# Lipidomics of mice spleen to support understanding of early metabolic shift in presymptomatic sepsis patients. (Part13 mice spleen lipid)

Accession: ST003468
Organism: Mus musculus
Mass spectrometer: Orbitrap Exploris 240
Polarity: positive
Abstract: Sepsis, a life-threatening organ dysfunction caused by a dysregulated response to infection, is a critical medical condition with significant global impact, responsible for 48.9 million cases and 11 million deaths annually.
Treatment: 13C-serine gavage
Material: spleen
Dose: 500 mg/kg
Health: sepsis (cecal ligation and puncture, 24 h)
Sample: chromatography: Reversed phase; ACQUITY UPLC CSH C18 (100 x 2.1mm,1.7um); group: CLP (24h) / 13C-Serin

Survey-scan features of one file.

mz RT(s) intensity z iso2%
841.643 629 1.2e6 - -
1024.305 629 7.2e5 - -
1000.178 630 3.8e6 - -
999.181 630 3.6e6 - -
998.180 630 3.6e6 - -
1059.350 630 3.2e6 1 -
719.578 630 1.5e6 - -
806.502 630 9.0e5 - -
1024.217 630 8.3e5 - -
249.568 630 7.1e5 - -
359.029 630 2.8e6 1 32
1025.301 630 2.3e6 - -
285.010 630 1.5e6 - -
371.101 630 1.5e6 - -
429.089 630 1.5e6 - -
250.325 630 5.8e5 - -
963.251 631 3.5e6 1 77
790.536 631 3.2e6 1 -
999.397 631 2.8e6 - -
1012.304 631 1.6e6 1 69
225.043 631 1.0e6 - -
812.518 631 8.0e5 - -
249.826 631 6.9e5 - -
203.086 632 2.9e6 - -
1001.178 632 2.6e6 - -
1039.315 632 2.3e6 - -
268.978 632 2.1e6 - -
445.120 632 9.5e5 - -
250.076 632 7.7e5 - -
250.068 632 7.5e5 - -
357.067 632 6.6e5 - -
227.022 632 6.0e5 - -
1002.149 632 1.3e6 - -
249.576 632 1.1e6 - -
983.265 632 8.9e5 - -
430.089 632 6.2e5 - -
281.051 632 6.0e5 - -
304.300 632 5.5e5 - -
299.062 633 3.1e6 1 -
1000.397 633 2.8e6 1 -
1364.861 633 7.2e5 - -
668.619 633 5.8e5 - -
744.553 634 2.6e6 - -
1023.215 634 1.9e6 - -
852.507 634 7.2e5 - -
746.559 634 7.0e5 - -
1033.313 634 6.7e5 - -
415.037 634 6.4e5 - -
1347.883 634 1.8e6 1 47
721.507 634 1.1e6 - -
1384.974 634 1.1e6 1 -
694.496 635 1.1e6 1 -
778.589 635 8.6e5 - -
874.488 635 7.6e5 - -
761.238 635 5.8e5 - -
848.506 635 5.1e5 - -
745.556 636 1.2e6 - -
1363.858 636 9.0e5 - -
1101.266 636 8.8e5 1 -
706.496 636 2.9e6 1 -
1370.957 636 2.0e6 1 -
725.536 636 6.3e5 - -
811.605 636 4.1e5 - -
797.625 637 1.7e6 - -
1072.233 637 5.0e5 - -
709.556 637 4.2e5 - -
610.625 638 4.2e5 - -
1049.200 638 6.7e5 - -
820.622 639 1.2e6 1 -
537.535 639 4.1e5 - -
1073.234 639 4.1e5 - -
628.195 639 3.1e5 - -
982.313 639 2.7e5 - -
796.622 639 3.4e6 - -
224.128 641 1.0e6 - -
1043.289 642 5.2e5 1 28
950.202 642 3.0e5 - -
540.535 643 5.4e5 1 -
1043.299 643 4.3e5 1 -
949.199 644 3.7e5 - -
1012.262 645 9.6e5 1 94
744.591 645 5.5e5 - -
822.637 653 2.0e6 1 15
855.150 654 4.8e5 - -
856.150 654 4.4e5 - -
819.192 654 3.4e5 1 37
817.193 655 4.4e5 - -
857.148 655 4.1e5 1 33
1040.324 655 3.2e5 - -
774.601 655 1.9e6 1 -
634.541 655 6.9e5 1 14
910.217 655 4.8e5 1 -
742.573 655 4.3e5 1 -
818.195 655 3.9e5 - -
862.251 656 1.2e6 1 68
876.267 656 4.9e5 1 -
1104.171 657 5.5e5 1 89
639.496 657 4.2e5 1 -
655.470 657 3.9e5 1 -
912.216 657 3.1e5 1 31
836.617 658 1.1e6 1 -
766.536 659 5.3e5 1 -
795.611 659 4.2e5 - -
771.571 659 3.0e5 1 -
794.607 661 8.5e5 - -
774.541 662 5.3e5 1 -
878.245 663 8.7e5 1 73
371.241 664 3.0e5 1 -
768.589 665 8.4e5 1 -
798.541 665 4.3e5 1 -
777.254 666 2.9e5 - -
774.253 668 1.1e6 1 48
968.206 669 1.8e6 1 86
1072.235 669 1.4e6 1 98
996.237 669 3.5e5 1 76
782.569 670 2.8e5 1 -
1086.250 670 5.1e5 1 92
1100.267 671 1.6e6 1 102
806.570 674 3.0e5 1 -
838.632 675 1.3e6 1 -
824.616 675 1.2e6 1 17
800.617 675 4.2e5 1 -
1148.306 677 2.9e5 1 -
851.253 680 3.4e5 - -
778.573 681 1.6e6 1 -
850.251 683 5.0e5 - -
866.249 683 3.8e5 1 -
877.268 684 3.1e5 1 54
855.149 684 1.4e6 1 81
817.193 684 9.8e5 - -
862.251 685 2.3e6 1 70
819.193 686 7.0e5 1 30
712.289 687 2.9e6 1 47
818.194 687 7.3e5 - -
876.267 687 3.9e5 - -
773.625 690 8.2e5 1 -
1058.256 692 5.6e5 1 101
772.622 693 1.6e6 - -
797.625 694 1.9e6 1 -
754.575 694 8.3e5 1 15
796.622 696 3.6e6 - -
864.648 696 3.5e5 1 -
734.570 697 2.7e6 1 -
786.601 697 2.5e6 1 -
760.585 697 2.4e6 1 -
810.601 697 2.0e6 1 -
985.237 697 1.9e6 1 54
984.237 697 1.9e6 - -
782.569 697 1.6e6 1 -
758.570 697 1.6e6 1 -
768.553 697 1.5e6 1 -
924.270 697 1.2e6 1 81
784.583 697 9.6e5 - -
822.638 697 6.4e5 1 -
808.585 697 5.4e5 - -
794.607 697 4.8e5 - -
732.553 697 4.5e5 1 -
724.528 697 4.1e5 1 27
834.604 697 3.5e5 - -
836.618 697 3.2e5 - -
774.253 700 8.0e5 1 54
1103.265 703 7.8e5 1 32
702.544 704 1.8e6 1 10
663.454 704 1.7e6 1 11
722.529 704 5.5e5 1 -
762.601 704 4.7e5 1 -
1100.266 705 1.2e6 1 95
800.617 705 9.1e5 1 16
1086.249 705 3.6e5 1 -
794.569 706 1.5e6 1 21
708.512 706 9.7e5 1 14
1072.234 707 1.0e6 1 94
780.590 707 5.5e5 1 -
770.570 708 1.8e6 - -
1088.249 708 3.5e5 - -
771.573 710 8.7e5 1 9
1135.256 715 4.8e5 - -
1137.254 715 3.6e5 1 -
1190.316 716 3.5e5 1 -
1136.254 717 5.0e5 - -
1134.253 717 4.7e5 - -
775.544 717 4.5e5 - -
796.524 717 2.9e5 1 -
790.508 718 2.9e5 - -
774.541 719 9.6e5 - -
1132.329 719 3.5e5 1 96
1077.273 719 3.1e5 1 -
1076.272 720 2.8e5 - -
760.641 722 1.4e6 1 -
772.621 723 1.8e6 - -
788.269 723 1.2e6 1 61
786.656 723 5.1e5 1 -
759.638 724 2.7e6 - -
778.575 725 1.9e6 1 -
1040.298 725 9.7e5 1 -
785.653 725 9.3e5 - -
728.560 725 3.8e5 1 -
949.199 725 2.9e5 1 74
1012.268 726 3.4e6 1 86
773.625 726 9.7e5 - -
